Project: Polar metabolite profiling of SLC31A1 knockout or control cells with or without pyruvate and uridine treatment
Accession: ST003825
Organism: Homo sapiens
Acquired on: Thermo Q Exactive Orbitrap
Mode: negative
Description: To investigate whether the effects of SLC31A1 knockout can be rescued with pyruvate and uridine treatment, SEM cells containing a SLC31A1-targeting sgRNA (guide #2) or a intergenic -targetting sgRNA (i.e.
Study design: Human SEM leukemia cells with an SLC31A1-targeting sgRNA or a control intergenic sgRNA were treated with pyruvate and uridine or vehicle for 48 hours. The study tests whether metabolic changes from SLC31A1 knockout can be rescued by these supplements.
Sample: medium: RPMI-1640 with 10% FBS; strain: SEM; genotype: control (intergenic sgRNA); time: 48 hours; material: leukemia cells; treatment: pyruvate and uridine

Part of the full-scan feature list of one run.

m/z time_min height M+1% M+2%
124.023 2.04 6.9e4 - -
303.064 2.06 2.4e5 - -
323.035 2.07 1.8e5 - -
185.155 2.07 1.4e5 - -
482.254 2.07 8.3e4 72 -
126.020 2.07 6.9e4 - -
143.108 2.09 9.8e5 9 -
457.054 2.09 4.0e5 23 11
209.009 2.09 3.2e5 - -
378.023 2.09 3.0e5 - -
197.996 2.09 2.2e5 - -
158.127 2.09 1.7e5 - -
151.010 2.09 1.7e5 - -
393.982 2.09 1.6e5 - -
254.052 2.09 1.5e5 - -
334.095 2.09 1.4e5 - -
745.562 2.09 1.4e5 - -
366.064 2.09 8.9e4 - -
168.984 2.09 7.8e4 - -
211.134 2.09 7.4e4 - -
316.040 2.09 7.3e4 - -
242.176 2.11 1.1e6 13 -
304.056 2.11 8.6e4 - -
848.609 2.12 4.7e5 57 15
295.898 2.12 2.0e5 - -
116.035 2.12 1.1e5 - -
856.614 2.12 8.1e4 - -
140.018 2.12 7.6e4 - -
167.038 2.12 6.9e4 - -
448.307 2.14 1.7e5 37 -
413.064 2.14 8.2e4 - -
268.073 2.14 4.2e5 12 -
182.038 2.14 1.7e5 - -
561.970 2.14 8.4e4 - -
150.999 2.14 7.9e4 - -
285.995 2.14 7.8e4 - -
874.623 2.14 7.5e4 - -
449.048 2.16 7.1e4 - -
129.092 2.17 8.4e5 9 -
272.063 2.17 3.4e5 - -
348.047 2.17 1.3e5 - -
284.050 2.17 1.2e5 - -
185.987 2.17 1.1e5 - -
272.050 2.17 1.1e5 - -
318.985 2.17 8.0e4 - -
150.020 2.17 7.9e4 - -
668.970 2.17 7.9e4 39 -
129.056 2.19 1.0e6 - -
647.991 2.19 9.8e5 - -
148.988 2.19 2.8e5 - -
570.041 2.19 2.1e5 46 -
228.161 2.19 1.8e5 - -
178.982 2.19 1.1e5 - -
322.073 2.19 7.8e4 - -
207.012 2.19 7.3e4 - -
527.034 2.19 7.0e4 - -
334.033 2.19 7.0e4 - -
123.010 2.22 1.4e5 - -
173.118 2.22 8.5e4 - -
194.007 2.22 6.9e4 - -
547.077 2.24 7.7e4 - -
126.996 2.24 1.1e6 - -
121.041 2.24 5.5e5 - -
182.046 2.24 4.9e5 - -
236.002 2.24 4.1e5 - -
197.012 2.24 3.8e5 - -
141.983 2.24 3.6e5 - -
192.013 2.24 3.2e5 - -
503.981 2.24 3.1e5 23 -
199.010 2.24 1.6e5 - -
148.945 2.24 1.5e5 - -
71.890 2.24 1.5e5 - -
320.089 2.24 1.4e5 - -
279.992 2.24 1.2e5 - -
153.992 2.24 1.2e5 - -
138.056 2.24 9.8e4 - -
185.119 2.24 8.5e4 - -
176.036 2.24 8.4e4 - -
206.004 2.24 7.7e4 - -
154.996 2.24 6.9e4 - -
277.029 2.26 3.3e5 17 -
125.988 2.27 1.3e6 - -
199.976 2.27 1.3e6 9 40
648.986 2.27 6.1e5 25 -
127.985 2.27 3.8e5 - -
171.103 2.27 2.5e5 - -
143.980 2.27 1.7e5 - -
153.023 2.27 1.3e5 - -
180.999 2.27 1.2e5 - -
154.088 2.27 1.2e5 - -
312.996 2.27 1.1e5 - -
704.000 2.27 1.1e5 - -
185.082 2.27 9.1e4 - -
187.098 2.27 8.3e4 - -
443.039 2.27 7.9e4 - -
96.009 2.27 7.8e4 - -
362.046 2.27 7.1e4 - -
661.058 2.29 1.5e6 32 15
253.047 2.29 1.6e5 - -
515.982 2.29 1.1e5 - -
584.111 2.29 9.1e4 - -
491.106 2.29 8.9e4 - -
683.042 2.29 8.3e4 - -
475.111 2.29 1.1e6 23 7
115.076 2.29 9.3e5 - -
136.054 2.29 9.0e5 - -
177.031 2.29 8.5e5 - -
122.003 2.29 7.0e5 - -
107.061 2.29 7.0e5 - -
122.025 2.29 2.9e5 - -
167.046 2.29 2.0e5 - -
123.010 2.29 1.7e5 - -
183.103 2.29 1.6e5 - -
117.046 2.29 1.6e5 - -
108.065 2.29 1.5e5 - -
150.043 2.29 1.4e5 - -
518.051 2.29 1.3e5 36 -
229.023 2.29 1.3e5 - -
134.049 2.29 1.2e5 - -
112.040 2.29 1.2e5 - -
130.017 2.29 1.0e5 - -
121.998 2.29 1.0e5 - -
241.072 2.29 8.2e4 - -
127.076 2.29 7.8e4 - -
232.024 2.29 7.8e4 - -
222.014 2.29 7.7e4 - -
385.035 2.31 1.4e5 28 -
267.099 2.31 7.6e4 - -
133.041 2.32 5.4e5 - -
178.984 2.32 3.4e5 - -
137.024 2.32 2.7e5 - -
497.093 2.32 2.6e5 17 -
105.046 2.32 1.6e5 - -
396.034 2.32 1.3e5 - -
392.056 2.32 1.1e5 - -
176.028 2.32 1.1e5 - -
94.030 2.32 9.1e4 - -
334.050 2.32 8.8e4 - -
339.084 2.32 8.8e4 - -
139.051 2.32 8.4e4 - -
381.982 2.34 7.3e5 - -
157.087 2.34 1.6e5 - -
383.977 2.36 8.5e4 - -
135.051 2.37 4.8e5 - -
259.034 2.37 1.9e5 - -
178.928 2.37 1.5e5 - -
751.553 2.37 1.3e5 - -
463.039 2.37 1.2e5 - -
168.013 2.37 9.2e4 - -
348.047 2.37 8.7e4 - -
254.698 2.37 7.8e4 - -
382.984 2.39 1.0e5 - -
182.987 2.39 3.0e5 - -
380.056 2.39 2.2e5 26 -
123.010 2.39 1.5e5 - -
870.593 2.39 1.1e5 - -
179.046 2.39 7.7e4 - -
148.988 2.42 4.0e5 - -
178.985 2.42 3.6e5 - -
135.064 2.42 1.4e5 - -
173.119 2.42 1.1e5 - -
130.051 2.42 1.1e5 - -
171.066 2.42 9.3e4 - -
96.009 2.42 8.7e4 - -
347.018 2.42 8.5e4 - -
121.998 2.42 7.5e4 - -
389.987 2.42 7.0e4 - -
135.040 2.42 6.9e4 - -
147.057 2.44 7.6e5 15 -
381.012 2.44 1.3e5 - -
149.044 2.44 1.2e5 - -
119.062 2.44 1.2e5 - -
223.980 2.44 1.0e5 - -
121.004 2.44 9.0e4 - -
71.890 2.44 7.0e4 - -
133.994 2.47 3.6e5 - -
148.945 2.47 1.5e5 - -
413.942 2.47 1.4e5 - -
111.020 2.47 1.1e5 - -
419.003 2.47 1.1e5 - -
346.981 2.47 7.5e4 - -
126.012 2.49 6.6e5 - -
261.937 2.49 6.6e5 - -
178.985 2.49 3.9e5 - -
115.004 2.49 1.4e5 - -
174.997 2.49 1.2e5 - -
140.035 2.49 1.0e5 - -
266.013 2.49 7.6e4 - -
277.083 2.49 7.5e4 - -
222.015 2.49 7.4e4 - -
163.051 2.52 3.2e5 - -
365.065 2.52 2.8e5 - -
483.023 2.52 2.6e5 28 -
115.040 2.52 2.2e5 - -
93.035 2.52 2.1e5 - -
139.023 2.52 1.7e5 - -
147.066 2.52 1.1e5 - -
225.041 2.52 8.5e4 - -
260.050 2.52 7.8e4 - -
173.009 2.52 7.6e4 - -
